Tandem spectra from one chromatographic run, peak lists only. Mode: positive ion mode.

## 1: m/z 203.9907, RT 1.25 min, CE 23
Product m/z: 54.0251 76.9308 104.8520 135.9303 171.2216 202.0888 203.9907
intensity: 9.9 10.6 9.7 9.3 10.6 16.4 100.0

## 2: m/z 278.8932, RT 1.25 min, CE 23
Product m/z: 61.9778 111.0011 117.9592 202.0889 216.1822 247.2530
intensity: 61.4 54.5 52.8 100.0 49.1 50.9

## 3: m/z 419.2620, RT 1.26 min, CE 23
Product m/z: 154.9765 240.2097 279.2315 282.9050 355.2282 369.1390
intensity: 84.6 100.0 95.7 95.8 92.1 78.7

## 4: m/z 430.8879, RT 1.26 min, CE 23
Product m/z: 68.9165 70.9357 103.0369 348.9745 361.0266
intensity: 40.4 43.4 40.9 41.7 100.0

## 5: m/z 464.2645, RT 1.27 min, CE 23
Product m/z: 50.2148 51.2082 59.8697 64.1945 72.1520 79.6039 118.8145 119.2189 134.1852 143.3182 146.7021 146.7991 164.3049 171.5160 202.0888
intensity: 48.2 49.5 50.8 47.1 53.1 48.2 48.6 45.9 47.0 43.6 47.7 46.4 49.7 45.2 100.0

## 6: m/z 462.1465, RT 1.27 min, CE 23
Product m/z: 56.9148 69.0226 207.1992 373.1876
intensity: 87.8 100.0 91.9 95.5

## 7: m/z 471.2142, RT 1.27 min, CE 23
Product m/z: 84.8662 183.0120 191.7868 237.2496 254.0125 354.9649 471.2131
intensity: 18.0 18.2 17.5 20.4 18.0 19.2 100.0

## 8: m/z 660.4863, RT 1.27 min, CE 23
Product m/z: 229.1528 272.0393 286.1263 322.7968 426.5010 474.1248 476.5322
intensity: 91.9 90.4 89.1 93.4 100.0 96.2 96.5

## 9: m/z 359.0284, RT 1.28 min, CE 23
Product m/z: 58.4086 74.8280 104.2572 157.2979 200.4795 249.8993
intensity: 96.6 100.0 88.9 95.8 88.5 82.0

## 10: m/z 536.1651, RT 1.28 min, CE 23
Product m/z: 156.2052 281.0511 292.0910 299.0612 359.0282 414.0123 415.0348 485.3329 503.1064 504.2988
intensity: 23.6 55.4 30.3 100.0 33.0 28.4 87.5 28.3 59.5 31.9

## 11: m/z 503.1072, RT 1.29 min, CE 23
Product m/z: 111.8452 133.1671 134.9386 145.0887 146.9485 150.1184 162.7964 167.0559 221.0717 281.0517 299.0616 344.9746 410.8445 415.0366
intensity: 21.4 19.2 18.7 18.0 19.6 18.4 20.5 33.1 18.2 35.8 100.0 27.8 22.2 87.2

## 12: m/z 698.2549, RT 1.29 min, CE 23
Product m/z: 129.0574 158.9425 165.1146 172.1762 193.2283 221.0842 225.0422 239.0952 295.1029 369.1222
intensity: 28.7 29.4 29.2 27.5 30.0 32.9 35.7 90.1 95.1 100.0

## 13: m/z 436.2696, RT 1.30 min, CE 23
Product m/z: 77.0592 93.0432 115.9146 268.3354 346.2671
intensity: 99.0 100.0 97.9 89.6 96.5

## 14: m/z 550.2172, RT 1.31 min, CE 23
Product m/z: 77.0503 103.4129 134.2052 407.9589 545.3693
intensity: 90.7 92.2 92.7 100.0 98.6

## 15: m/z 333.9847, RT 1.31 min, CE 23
Product m/z: 51.1305 51.2014 51.7280 58.8861 72.4210 84.5916 152.3120 155.7278 191.3430 257.0655 257.3604 266.1708 277.4735 315.5411
intensity: 100.0 73.4 88.7 79.8 86.4 78.3 77.4 84.3 79.8 89.1 74.8 76.4 74.0 77.9

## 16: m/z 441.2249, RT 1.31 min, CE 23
Product m/z: 51.4374 58.1663 68.3630 123.5181 150.7434 152.1705 253.6801 335.6802 441.2244
intensity: 3.6 3.8 3.7 4.4 4.1 3.9 4.4 3.8 100.0

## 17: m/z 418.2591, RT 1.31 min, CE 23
Product m/z: 91.0493 106.8554 215.1812 219.9548 326.1125 359.1317 385.1337
intensity: 80.2 96.6 95.8 93.2 85.7 92.5 100.0

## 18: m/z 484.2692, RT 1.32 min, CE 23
Product m/z: 165.8010 189.9075 194.2006 212.1257 484.2747
intensity: 30.1 32.5 31.8 30.4 100.0

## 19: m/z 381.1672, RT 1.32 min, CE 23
Product m/z: 51.9375 75.0645 149.8378 179.9300 202.0657 341.9513 381.1676
intensity: 5.4 6.2 7.5 5.9 9.4 5.5 100.0

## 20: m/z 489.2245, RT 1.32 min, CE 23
Product m/z: 151.9255 156.8096 328.8946 418.9944 489.2251
intensity: 6.9 6.6 6.3 10.6 100.0

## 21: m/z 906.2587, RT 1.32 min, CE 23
Product m/z: 162.0984 212.2447 252.9049 254.1543 323.9665 355.0709 429.0882 434.9349
intensity: 33.0 33.7 34.4 40.7 35.3 80.4 100.0 38.3

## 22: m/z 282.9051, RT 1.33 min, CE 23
Product m/z: 64.9801 160.9586 193.8455
intensity: 93.2 100.0 99.2

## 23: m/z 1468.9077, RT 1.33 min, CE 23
Product m/z: 189.1903 200.0823 316.8436 353.7008 355.7301 357.1392 555.8143 641.9266 903.8510 1258.0774
intensity: 84.7 82.6 87.2 84.7 83.0 78.2 86.3 100.0 90.3 90.4

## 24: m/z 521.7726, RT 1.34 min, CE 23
Product m/z: 57.5580 66.6681 70.7321 72.3169 137.9865 139.2676
intensity: 80.3 100.0 77.3 90.6 83.8 85.7

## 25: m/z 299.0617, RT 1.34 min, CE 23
Product m/z: 134.1052 137.0647 201.8081 225.1275 281.0522 281.7570 282.0955 299.0628
intensity: 47.3 54.6 52.2 73.1 57.0 46.6 48.2 100.0

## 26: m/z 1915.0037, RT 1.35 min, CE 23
Product m/z: 204.1705 209.0249 424.8070 438.5857 701.5546
intensity: 100.0 84.6 85.0 75.9 87.9

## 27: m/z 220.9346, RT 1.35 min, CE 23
Product m/z: 75.8904 77.9233 82.0149 84.0983 90.9767 91.0218 132.0760 140.0782 204.2605
intensity: 18.8 16.5 17.2 17.5 100.0 17.1 16.8 17.6 15.7

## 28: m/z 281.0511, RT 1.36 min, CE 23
Product m/z: 54.0496 63.0383 71.9003 80.9185 111.9257 281.0509
intensity: 54.7 49.3 45.6 45.0 52.8 100.0

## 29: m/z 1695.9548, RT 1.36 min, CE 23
Product m/z: 166.4469 182.5744 282.1490 393.9674 445.7923
intensity: 81.4 71.7 100.0 93.1 79.3

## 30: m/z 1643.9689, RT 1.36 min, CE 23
Product m/z: 156.6338 172.5276 262.4952 308.7241 311.8540 318.7445 512.1718 834.8325 898.6440 1014.4763 1370.8174 1525.5214
intensity: 87.8 82.0 82.1 78.6 90.8 75.4 89.5 95.1 79.1 87.2 82.9 100.0

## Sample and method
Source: Homo sapiens
MS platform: Thermo Orbitrap Exploris 240
Sample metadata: material: cultured fibroblast cells; strain: HFF-hTERT fibroblasts; treatment: HCMV infection (TB40/E-GFP); time: 48 hours post infection; sample source: Primary human fibroblast cells (HFF)
Title: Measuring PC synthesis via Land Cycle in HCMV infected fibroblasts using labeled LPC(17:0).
